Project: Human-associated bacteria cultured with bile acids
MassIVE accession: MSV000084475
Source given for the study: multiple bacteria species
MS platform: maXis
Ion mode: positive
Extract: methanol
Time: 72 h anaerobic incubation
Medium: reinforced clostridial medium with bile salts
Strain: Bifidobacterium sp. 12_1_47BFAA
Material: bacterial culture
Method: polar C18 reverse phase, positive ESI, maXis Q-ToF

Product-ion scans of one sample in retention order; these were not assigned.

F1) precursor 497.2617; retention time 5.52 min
Strong [>15%]: 83.061	90.978	128.961	303.120	318.887	342.885	437.192	438.205
Weak [<15%]: 164.922	255.054	289.079	338.837	351.073	363.036	390.270	398.964	405.081	448.826

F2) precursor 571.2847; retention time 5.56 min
Strong [>15%]: 437.197	438.200
Weak [<15%]: 128.954	153.140	158.959	176.946	213.044	230.964	232.913	260.077	337.017	338.954	340.992	358.953	365.977	378.992	439.194	503.079

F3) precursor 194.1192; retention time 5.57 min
Strong [>15%]: 107.049	135.045	194.120
Weak [<15%]: 79.056	83.051	95.047	105.066	108.053	124.104	126.020	147.025	150.101	168.902	169.129	181.077

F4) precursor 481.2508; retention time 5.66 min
Strong [>15%]: 435.251	436.252
Weak [<15%]: 128.950	137.056	183.073	203.063	233.005	248.893	260.883	269.125	272.876	297.129	307.048	328.905	345.103	398.206	410.187	410.209

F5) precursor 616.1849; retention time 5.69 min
Strong [>15%]: 540.014	557.161	558.169	614.159	616.178
Weak [<15%]: 90.978	149.955	164.936	183.114	277.212	314.936	331.951	362.866	415.979	435.247	439.208	475.990	477.987

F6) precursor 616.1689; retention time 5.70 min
Strong [>15%]: 128.957	477.994	540.010	557.165	558.165	616.174
Weak [<15%]: 182.088	230.965	286.142	292.994	314.215	373.964	393.968	455.994	527.149	544.978	594.842	614.184

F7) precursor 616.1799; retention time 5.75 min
Strong [>15%]: 331.956	475.996	539.995	557.172	558.163	614.183	616.175
Weak [<15%]: 236.920	284.018	393.974	394.958	395.986	413.989	455.984	555.170	558.021	559.167	572.149

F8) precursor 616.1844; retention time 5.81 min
Strong [>15%]: 540.005	557.173	616.177
Weak [<15%]: 90.975	182.966	216.996	220.930	247.940	292.921	330.911	331.946	335.872	393.961	475.985	558.006	558.164	567.221	614.169

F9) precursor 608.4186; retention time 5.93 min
Strong [>15%]: 357.279	358.283	431.248	449.256	467.267
Weak [<15%]: 161.135	163.148	195.137	235.167	243.208	339.266	359.284	403.268	412.272	432.249	450.260	599.411	608.415

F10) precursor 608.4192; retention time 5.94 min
Strong [>15%]: 357.279	358.283	431.250	449.258	467.270
Weak [<15%]: 161.134	175.149	215.178	221.155	243.211	247.170	275.203	339.267	403.274	412.277	432.246	450.264	468.271

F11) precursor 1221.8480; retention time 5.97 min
Strong [>15%]: 437.265	829.557	830.560	831.568
Weak [<15%]: 438.266	455.271	823.536	824.549	825.544	826.554	832.563

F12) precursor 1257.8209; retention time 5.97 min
Strong [>15%]: 473.241	474.243	475.238
Weak [<15%]: 437.265	476.240	865.538	866.537	867.521

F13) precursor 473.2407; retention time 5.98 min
Strong [>15%]: 80.947	413.237	415.280	416.297	431.247	433.290	437.266	438.257	449.254	473.241
Weak [<15%]: 259.090	395.236	412.671	413.276	414.248	415.507	434.294	467.254

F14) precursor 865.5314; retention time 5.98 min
Strong [>15%]: 437.263	473.241	474.242
Weak [<15%]: 80.949	416.303	438.271	475.239	476.235	645.091

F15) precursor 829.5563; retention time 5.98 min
Strong [>15%]: 437.193	437.265	438.265
Weak [<15%]: 415.279	438.203	455.268	829.565

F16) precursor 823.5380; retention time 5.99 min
Strong [>15%]: 431.252	432.248	432.288	437.268	449.259	823.542
Weak [<15%]: 375.202	415.289	433.283	437.190	447.235	450.239	467.273	468.267	470.276	505.249	581.204	627.378

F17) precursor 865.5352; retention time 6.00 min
Strong [>15%]: 437.263	473.239	474.245	475.235
Weak [<15%]: 80.949	82.944	301.173	415.285	438.265	471.226	476.239	495.231	537.893	741.439	786.566

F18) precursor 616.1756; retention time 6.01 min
Strong [>15%]: 540.014	557.166	558.167	616.178
Weak [<15%]: 149.125	289.938	411.101	413.969	414.962	417.291	431.220	438.264	498.146	539.946	558.011	559.177	570.237	572.159

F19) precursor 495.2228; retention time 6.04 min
Strong [>15%]: 437.266	438.270
Weak [<15%]: 82.896	99.988	125.004	160.909	186.898	313.161	338.291	360.157	386.259	425.111	432.204	433.187	438.229	446.174	465.252	475.940

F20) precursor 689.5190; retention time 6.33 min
Strong [>15%]: 689.520
Weak [<15%]: 201.966	206.164	224.979	238.928	291.895	315.183	331.995	367.279	402.831	420.912	462.279	473.840	552.005	609.169	612.471	646.732	687.464

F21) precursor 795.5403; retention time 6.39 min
Strong [>15%]: 795.547
Weak [<15%]: 158.960	182.915	201.038	224.052	226.874	226.953	283.002	339.211	348.922	354.973	462.798	678.169	679.199	683.152	743.723	789.000	793.247

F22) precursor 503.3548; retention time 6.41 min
Strong [>15%]: 128.954	503.355
Weak [<15%]: 102.055	115.087	115.111	175.033	184.889	217.134	252.877	262.865	276.907	303.798	315.198	346.782	363.149	437.214	437.274	438.195

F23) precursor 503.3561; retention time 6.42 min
Strong [>15%]: 128.953	503.358
Weak [<15%]: 80.951	138.910	158.957	175.039	188.919	198.954	228.877	233.975	243.108	300.897	303.884	398.995	437.270	443.237	469.407	501.547

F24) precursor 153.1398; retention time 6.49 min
Strong [>15%]: 111.090	153.138
Weak [<15%]: 83.058	96.082	98.084	109.057	123.101	125.109

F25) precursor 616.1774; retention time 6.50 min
Strong [>15%]: 557.165	558.168	616.176
Weak [<15%]: 216.927	294.935	413.971	437.275	477.988	498.155	499.169	539.991	555.166	556.164	558.021	559.166	601.161	614.173

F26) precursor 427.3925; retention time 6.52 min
Strong [>15%]: 158.963	324.324	325.331	425.355
Weak [<15%]: 90.977	184.883	209.136	224.880	226.945	231.119	251.124	272.143	291.242	296.226	352.057	367.011	371.279

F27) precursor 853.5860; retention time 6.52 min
Strong [>15%]: 95.085	226.955	853.586
Weak [<15%]: 107.965	260.943	264.928	270.978	310.930	368.887	378.926	438.808	442.866	476.934	584.822	650.870	652.195	725.116	816.321

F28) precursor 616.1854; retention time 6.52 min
Strong [>15%]: 557.166	558.167
Weak [<15%]: 169.098	216.926	258.976	331.962	377.247	448.383	455.973	478.000	498.144	510.144	540.009	555.164	556.158	557.988	559.178	614.181

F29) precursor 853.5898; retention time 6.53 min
Strong [>15%]: 310.929	378.915	446.892	853.581
Weak [<15%]: 147.011	158.963	168.065	184.894	200.963	242.941	352.917	388.841	396.832	436.889	649.962	795.621	797.642	799.540

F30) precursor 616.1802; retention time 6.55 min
Strong [>15%]: 557.161	616.177
Weak [<15%]: 87.045	128.951	296.931	352.952	373.953	457.980	462.219	498.155	499.138	540.007	543.142	555.170	558.163	559.172	614.186	614.510

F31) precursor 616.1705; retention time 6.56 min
Strong [>15%]: 557.162	558.169	616.177
Weak [<15%]: 207.054	212.976	445.247	456.000	475.995	477.984	495.972	498.153	540.006	555.165	558.009	559.168	560.868	614.186	614.628

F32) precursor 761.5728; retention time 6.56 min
Strong [>15%]: 226.956	761.576
Weak [<15%]: 80.947	86.092	90.976	184.074	185.077	200.956	216.925	264.933	336.923	417.243	442.340	452.874	457.201	495.797	500.355	535.163

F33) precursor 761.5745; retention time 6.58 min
Strong [>15%]: 761.576
Weak [<15%]: 184.077	198.862	216.923	226.951	320.873	352.900	353.930	427.211	431.289	437.208	471.060	488.800	554.943	626.195	673.525	687.204	719.286

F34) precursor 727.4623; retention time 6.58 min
Strong [>15%]: 184.893	727.456
Weak [<15%]: 84.079	90.978	128.954	252.880	253.879	295.863	320.867	383.102	384.780	387.143	387.884	450.349	466.885	496.867	542.835	590.441

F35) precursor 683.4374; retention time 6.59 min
Strong [>15%]: 683.434
Weak [<15%]: 115.078	200.969	201.955	216.938	243.939	272.954	276.121	326.912	395.202	414.775	415.774	453.404	456.870	522.152	591.155	598.337	681.774

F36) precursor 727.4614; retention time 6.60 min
Strong [>15%]: 727.464
Weak [<15%]: 90.977	120.083	128.956	158.967	230.110	252.865	319.906	320.860	333.082	355.816	390.874	391.360	414.783	424.757	504.771	680.312	688.383

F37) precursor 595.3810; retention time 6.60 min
Strong [>15%]: 200.955	252.873	595.385
Weak [<15%]: 155.067	184.887	203.069	242.940	257.135	258.137	283.023	283.129	299.040	306.834	320.858	347.788	394.893	509.264	551.277

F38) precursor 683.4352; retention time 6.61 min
Strong [>15%]: 683.434
Weak [<15%]: 104.110	146.982	216.923	226.952	352.906	366.162	414.268	472.762	518.992	521.143	594.184	595.187	638.153	640.118	656.184	657.171	658.182

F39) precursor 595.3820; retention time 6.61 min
Strong [>15%]: 595.379
Weak [<15%]: 134.019	184.889	200.952	201.089	226.953	252.878	257.962	277.030	284.853	311.292	346.798	350.826	413.295	453.914	501.284	530.007	563.376

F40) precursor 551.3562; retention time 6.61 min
Strong [>15%]: 184.892	551.357
Weak [<15%]: 116.074	158.967	218.075	235.135	238.951	271.126	293.139	301.181	314.179	381.202	405.347	437.253	439.195	465.244	467.243	479.205

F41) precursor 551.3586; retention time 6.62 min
Strong [>15%]: 551.356
Weak [<15%]: 104.107	137.064	158.963	171.061	200.098	287.144	299.156	337.231	380.986	403.150	426.772	437.279	466.256	488.298	488.952	515.113	548.500

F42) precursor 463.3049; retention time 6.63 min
Strong [>15%]: 90.976	463.306
Weak [<15%]: 112.046	120.988	136.086	142.063	149.042	158.961	168.984	200.947	265.872	268.982	282.050	293.167	337.170	361.814	378.198	443.377

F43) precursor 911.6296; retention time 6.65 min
Strong [>15%]: 200.952	226.950	911.632
Weak [<15%]: 160.968	198.023	227.952	232.912	270.980	293.154	310.930	372.067	455.800	456.907	501.145	513.222	520.738	569.932	878.990

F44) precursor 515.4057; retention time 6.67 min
Strong [>15%]: 83.061	128.952
Weak [<15%]: 84.057	123.043	164.923	184.893	211.890	235.173	252.856	264.921	280.144	285.300	311.298	315.198	353.835	363.233	375.049	455.325

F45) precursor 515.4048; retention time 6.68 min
Strong [>15%]: 83.060
Weak [<15%]: 87.053	175.038	184.896	186.911	242.844	256.264	283.268	319.119	359.214	377.243	388.029	404.155	455.223	455.345	456.361	456.830	513.437

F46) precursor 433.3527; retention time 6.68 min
Strong [>15%]: 90.977	158.964
Weak [<15%]: 81.073	86.104	128.956	174.965	184.888	202.907	204.064	215.980	226.949	298.872	300.883	333.282	358.282	372.230	377.240	431.324

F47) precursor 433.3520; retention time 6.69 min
Strong [>15%]: 90.977	158.966	184.892
Weak [<15%]: 80.949	109.101	129.094	176.970	186.125	202.899	226.947	233.155	253.870	261.106	311.287	313.271	371.244	430.321	431.271

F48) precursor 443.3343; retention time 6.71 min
Strong [>15%]: 128.952	184.887	443.332
Weak [<15%]: 80.941	83.061	175.032	181.087	182.892	205.113	223.063	244.159	245.048	257.023	284.843	295.105	303.078	377.251	441.321

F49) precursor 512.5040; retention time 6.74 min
Strong [>15%]: 256.264	257.265	283.267	284.264	512.508
Weak [<15%]: 81.071	83.059	88.075	102.090	106.084	210.996	228.231	274.273	275.285	311.296	328.319	377.248	492.342

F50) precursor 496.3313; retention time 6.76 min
Strong [>15%]: 90.976	158.964	226.953	496.331
Weak [<15%]: 212.238	227.007	229.195	253.879	282.835	294.938	361.181	407.171	445.763	454.259	455.250	493.239	493.306	494.228

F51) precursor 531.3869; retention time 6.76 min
Strong [>15%]: 200.951	531.390
Weak [<15%]: 158.964	163.027	184.888	208.128	226.952	229.148	252.875	284.848	348.151	352.793	378.067	394.316	415.174	428.131	453.139	528.400

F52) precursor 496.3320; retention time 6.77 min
Strong [>15%]: 90.976	158.963	184.888	226.954	496.329
Weak [<15%]: 179.973	200.952	242.843	306.970	359.109	364.807	378.239	429.086	430.148	453.264	493.301	494.271	494.390

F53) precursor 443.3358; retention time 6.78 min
Strong [>15%]: 443.334
Weak [<15%]: 128.952	159.042	162.134	175.073	184.890	201.121	207.036	250.179	271.056	344.336	345.104	353.238	377.236	386.281	441.328

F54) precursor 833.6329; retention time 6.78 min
Strong [>15%]: 146.987	184.075	200.953	216.923	218.924	226.953	294.943	310.932	362.929	430.911	833.631
Weak [<15%]: 90.977	123.114	380.918	421.232	526.969	562.164	716.508

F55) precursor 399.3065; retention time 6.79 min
Strong [>15%]: 399.309
Weak [<15%]: 128.956	257.080	259.935	260.990	265.041	279.263	287.090	299.028	312.974	329.211	343.235	356.105	379.314	394.465	397.291

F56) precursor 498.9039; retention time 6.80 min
Strong [>15%]: 90.976	158.965	184.889	226.953	496.333	496.834	497.329
Weak [<15%]: 83.060	120.990	162.902	187.087	240.237	240.268	283.263	303.159	331.196	438.257	497.287

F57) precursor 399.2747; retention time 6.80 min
Strong [>15%]: 94.038	123.041	128.951	153.091	184.889	189.011	207.057	232.020	262.864	263.843	399.272

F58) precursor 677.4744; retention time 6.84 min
Strong [>15%]: 200.952	226.951	336.926	677.483
Weak [<15%]: 132.986	218.146	227.955	268.941	270.977	380.963	404.928	538.190	607.647	616.184	617.193	639.157	674.351	674.394

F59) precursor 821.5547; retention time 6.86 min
Strong [>15%]: 184.076	821.554
Weak [<15%]: 158.961	180.136	185.073	200.942	226.953	352.900	356.266	378.919	404.912	504.813	545.327	556.896	670.882	702.132	710.954	800.195

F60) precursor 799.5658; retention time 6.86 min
Strong [>15%]: 184.075	226.956	320.862	355.264	356.266
Weak [<15%]: 135.114	148.118	158.963	200.954	236.994	273.190	299.209	354.189	373.275	456.840	727.524	745.549	796.512

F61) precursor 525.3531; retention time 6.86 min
Strong [>15%]: 320.864	522.594	525.351
Weak [<15%]: 123.118	139.113	184.888	202.898	216.925	226.948	241.067	252.872	254.874	255.049	269.245	280.073	283.261	346.824	437.257

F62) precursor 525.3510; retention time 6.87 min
Strong [>15%]: 525.349
Weak [<15%]: 90.978	104.105	184.885	197.040	218.917	251.021	252.878	283.257	297.286	316.910	321.135	323.156	323.913	341.303	345.165	389.226	392.758

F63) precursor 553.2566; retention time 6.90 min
Strong [>15%]: 553.257
Weak [<15%]: 80.950	158.965	216.921	231.107	252.877	327.883	346.245	362.243	376.094	385.121	412.394	414.246	419.181	486.248	536.414	550.629	551.631

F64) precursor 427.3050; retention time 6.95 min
Strong [>15%]: 90.977	158.964	226.950	425.285	427.302
Weak [<15%]: 132.036	171.008	184.892	245.228	268.304	291.151	311.295	316.162	319.224	357.148	357.195	389.238	409.159

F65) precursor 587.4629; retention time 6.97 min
Strong [>15%]: 83.060
Weak [<15%]: 84.063	132.960	132.986	140.962	184.887	190.924	200.959	226.952	242.850	294.892	315.026	381.150	501.356	517.287	554.393	554.883	584.559

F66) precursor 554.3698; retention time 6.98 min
Strong [>15%]: 554.374
Weak [<15%]: 80.948	90.976	128.952	175.031	184.891	216.923	225.037	226.954	283.049	296.251	297.085	311.293	315.235	390.851	550.632	551.362	551.632

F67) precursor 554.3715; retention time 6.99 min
Strong [>15%]: 554.373
Weak [<15%]: 90.976	145.121	149.960	151.034	158.961	216.924	223.070	226.958	284.267	291.226	311.259	311.286	386.259	438.276	544.317	545.432	551.632

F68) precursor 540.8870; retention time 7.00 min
Strong [>15%]: 200.953	283.267	311.293
Weak [<15%]: 88.070	90.978	117.078	132.982	202.195	203.061	226.954	232.942	256.268	257.269	265.124	282.276	284.307	319.061	430.849

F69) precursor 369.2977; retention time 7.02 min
Strong [>15%]: 184.886	369.296
Weak [<15%]: 106.086	128.948	172.171	179.066	205.906	237.105	261.019	273.190	283.054	295.149	309.132	309.313	316.150	325.329

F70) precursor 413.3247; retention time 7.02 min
Strong [>15%]: 413.324
Weak [<15%]: 82.942	90.979	123.041	140.973	204.061	240.923	243.848	270.245	277.959	337.132	346.259	371.158	375.162	391.845	411.247	411.278	411.311

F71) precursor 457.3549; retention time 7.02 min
Strong [>15%]: 457.354
Weak [<15%]: 104.992	158.967	167.086	181.161	183.011	185.890	208.922	225.007	284.850	286.315	418.203	437.240	440.227	455.277	455.322
